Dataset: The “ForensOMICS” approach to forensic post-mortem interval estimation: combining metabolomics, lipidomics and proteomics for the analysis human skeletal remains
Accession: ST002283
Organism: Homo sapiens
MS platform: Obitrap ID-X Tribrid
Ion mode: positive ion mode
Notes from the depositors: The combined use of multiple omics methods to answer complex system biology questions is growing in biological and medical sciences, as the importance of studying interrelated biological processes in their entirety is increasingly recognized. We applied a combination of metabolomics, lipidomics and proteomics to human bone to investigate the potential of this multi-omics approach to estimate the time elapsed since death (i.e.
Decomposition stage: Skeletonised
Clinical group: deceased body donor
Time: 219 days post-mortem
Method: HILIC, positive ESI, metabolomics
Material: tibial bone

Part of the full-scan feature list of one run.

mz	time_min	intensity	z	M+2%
901.6225	9.37	3.6e4	-	-
247.1643	9.37	3.3e4	-	-
607.4276	9.37	3.3e4	-	-
277.1748	9.39	3.3e4	-	-
552.6843	9.40	3.0e4	-	-
294.9378	9.41	1.0e5	-	-
492.8829	9.41	7.3e4	-	-
158.0918	9.41	3.9e4	-	-
295.2257	9.41	3.4e4	-	-
300.8942	9.41	2.9e4	-	-
172.1074	9.43	3.7e4	-	-
362.9255	9.44	2.0e5	-	-
498.8998	9.44	1.4e5	-	-
194.0893	9.44	4.9e4	-	-
197.6274	9.44	4.6e4	-	-
127.0861	9.44	4.3e4	-	-
624.8455	9.44	4.0e4	-	-
608.8750	9.44	3.8e4	-	-
770.8482	9.44	3.5e4	-	-
592.4179	9.44	3.3e4	-	-
216.9219	9.45	1.1e5	-	-
352.8966	9.45	4.8e4	-	-
149.0228	9.45	3.6e4	-	-
158.9635	9.47	1.9e5	-	-
306.8933	9.48	1.3e5	-	-
442.8685	9.48	5.5e4	-	-
374.8816	9.48	3.5e4	-	-
504.3366	9.51	3.3e4	-	-
566.8865	9.53	1.3e5	-	-
488.8711	9.53	5.8e4	-	-
595.8400	9.53	3.6e4	-	-
733.5156	9.54	8.5e4	-	-
201.2399	9.54	5.6e4	-	-
481.2602	9.54	4.6e4	-	-
533.7163	9.54	4.2e4	-	-
609.3859	9.54	4.1e4	-	-
902.1246	9.54	2.9e4	-	-
173.4624	9.54	2.2e5	-	-
143.5641	9.54	2.0e5	-	-
142.6001	9.54	2.0e5	-	-
227.0993	9.54	2.0e5	-	-
323.0190	9.54	1.7e5	-	-
101.0705	9.54	1.1e5	-	-
133.1330	9.54	1.1e5	-	-
111.0912	9.54	1.0e5	-	-
169.1693	9.54	9.9e4	-	-
142.5968	9.54	7.9e4	-	-
526.9810	9.54	7.8e4	-	-
667.9786	9.54	7.4e4	-	-
702.8611	9.54	6.5e4	-	-
143.5673	9.54	6.3e4	-	-
634.8737	9.54	5.7e4	-	-
103.9551	9.54	5.3e4	-	-
274.1042	9.54	5.2e4	-	-
687.9316	9.54	5.2e4	-	-
458.9944	9.54	4.7e4	-	-
565.3593	9.54	4.7e4	-	-
218.9190	9.54	4.6e4	-	-
184.1220	9.54	4.1e4	-	-
567.0251	9.54	4.1e4	-	-
510.8554	9.54	4.1e4	-	-
100.1116	9.54	4.0e4	-	-
211.1045	9.55	1.7e5	-	-
173.4584	9.55	9.0e4	-	-
836.0840	9.55	5.0e4	-	-
552.3497	9.55	4.5e4	-	-
621.8395	9.55	3.4e4	-	-
130.0493	9.56	7.4e4	-	-
420.8841	9.56	6.3e4	-	-
294.2012	9.56	5.4e4	-	-
508.3240	9.56	5.2e4	-	-
599.3779	9.56	4.9e4	-	-
814.5734	9.56	4.0e4	-	-
646.4666	9.56	3.8e4	-	-
621.8927	9.56	3.6e4	-	-
560.8694	9.56	2.9e4	-	-
393.2089	9.57	5.0e4	-	-
556.8577	9.57	4.0e4	-	-
242.9245	9.57	3.8e4	-	-
227.9541	9.57	3.7e4	-	-
553.8521	9.57	3.5e4	-	-
538.0087	9.57	3.1e4	-	-
508.6584	9.60	3.0e4	-	-
265.1261	9.62	2.9e4	-	-
372.2586	9.63	9.5e4	1	-
328.2318	9.63	8.9e4	-	-
756.0301	9.63	8.7e4	-	-
682.4951	9.63	7.8e4	-	-
261.1299	9.63	6.0e4	-	-
305.1560	9.63	5.0e4	-	-
816.6377	9.63	4.7e4	1	-
504.3365	9.63	4.3e4	-	-
116.1065	9.63	4.1e4	-	-
858.0977	9.63	4.0e4	2	-
548.3627	9.63	3.8e4	-	-
665.9187	9.63	3.6e4	-	-
523.3334	9.63	3.5e4	-	-
422.3831	9.63	3.4e4	-	-
800.0559	9.63	3.4e4	-	-
539.3823	9.63	3.2e4	-	-
697.4379	9.63	3.1e4	-	-
717.5206	9.63	3.1e4	-	-
756.5320	9.63	3.0e4	-	-
534.8704	9.63	3.0e4	-	-
993.7460	9.63	2.9e4	-	-
173.0914	9.64	1.5e5	-	-
162.1119	9.65	4.1e4	-	-
178.0526	9.65	3.3e4	-	-
527.8530	9.65	3.0e4	-	-
493.6491	9.70	3.9e4	-	-
552.6845	9.71	3.0e4	-	-
252.0768	9.72	9.5e4	-	-
592.4174	9.72	4.8e4	-	-
274.0586	9.72	4.0e4	-	-
214.1324	9.72	3.2e4	-	-
186.1053	9.74	3.7e4	-	-
122.0807	9.76	1.8e5	-	-
173.0914	9.77	1.1e5	-	-
173.4590	9.77	1.0e5	-	-
592.7518	9.77	3.5e4	-	-
300.8941	9.77	3.2e4	-	-
527.4009	9.78	1.1e5	-	-
173.4616	9.78	5.7e4	-	-
353.8681	9.78	4.3e4	-	-
596.3758	9.78	3.0e4	-	-
726.5217	9.80	8.3e4	-	-
821.5675	9.80	3.0e4	-	-
125.9857	9.81	1.1e5	-	-
424.8959	9.82	8.0e4	-	-
164.9199	9.82	5.1e4	-	-
577.3646	9.86	3.0e4	-	-
198.0882	9.87	9.7e4	-	-
879.6085	9.87	2.9e4	-	-
548.7260	9.89	5.1e4	-	-
690.4923	9.89	3.7e4	-	-
489.3127	9.89	2.9e4	2	-
522.9993	9.90	6.5e4	-	-
190.7938	9.90	4.3e4	-	-
288.9209	9.93	2.3e5	-	-
174.4588	9.93	1.1e5	3	-
356.9085	9.93	7.1e4	-	-
256.1505	9.93	6.2e4	-	-
164.9294	9.93	3.8e4	-	-
265.1557	9.97	4.4e4	-	-
181.4622	9.97	3.0e4	-	-
189.1227	9.99	1.7e5	1	-
233.0864	9.99	3.0e4	-	-
240.1922	10.02	5.9e4	-	-
593.0865	10.02	3.1e4	-	-
266.1588	10.03	3.9e4	-	-
220.9337	10.04	1.1e5	-	-
301.1496	10.08	2.9e4	-	-
581.7008	10.09	4.0e4	-	-
734.5188	10.09	3.8e4	-	-
539.0478	10.09	2.9e4	-	-
125.9857	10.12	1.6e5	-	-
548.3913	10.12	5.1e4	-	-
235.0779	10.12	4.7e4	-	-
708.5089	10.13	3.1e4	-	-
712.5062	10.13	3.1e4	-	-
445.2870	10.14	3.4e4	-	-
622.4388	10.14	3.1e4	-	-
281.1210	10.15	5.4e4	-	-
407.0016	10.15	3.1e4	-	-
339.0142	10.16	1.4e5	-	-
271.0267	10.16	9.5e4	-	-
734.0175	10.16	8.5e4	-	-
307.1365	10.16	8.5e4	-	-
416.2845	10.16	7.7e4	-	-
638.4693	10.16	7.7e4	-	-
173.4592	10.16	7.7e4	-	-
777.5414	10.16	6.9e4	-	-
332.9970	10.16	6.3e4	-	-
548.7257	10.16	6.1e4	3	-
513.3854	10.16	6.0e4	-	-
753.9700	10.16	5.8e4	-	-
401.2610	10.16	5.5e4	-	-
491.8746	10.16	5.4e4	-	-
491.3724	10.16	5.3e4	-	-
607.0927	10.16	5.3e4	3	-
483.3753	10.16	5.3e4	-	-
668.4795	10.16	5.2e4	-	-
563.7347	10.16	5.1e4	-	-
577.7418	10.16	5.0e4	3	-
572.4301	10.16	4.9e4	-	-
400.9848	10.16	4.8e4	-	-
159.0994	10.16	4.4e4	-	-
582.0349	10.16	3.8e4	-	-
371.2269	10.16	3.7e4	-	-
345.2304	10.16	3.7e4	-	-
370.7351	10.16	3.1e4	-	-
468.9718	10.16	3.1e4	-	-
158.5090	10.16	3.0e4	-	-
538.3429	10.16	3.0e4	-	-
415.9494	10.16	2.9e4	-	-
673.9958	10.16	2.9e4	-	-
519.0641	10.16	3.4e4	-	-
325.9796	10.17	1.4e5	1	-
361.1084	10.17	1.3e5	-	-
257.9923	10.17	1.1e5	-	-
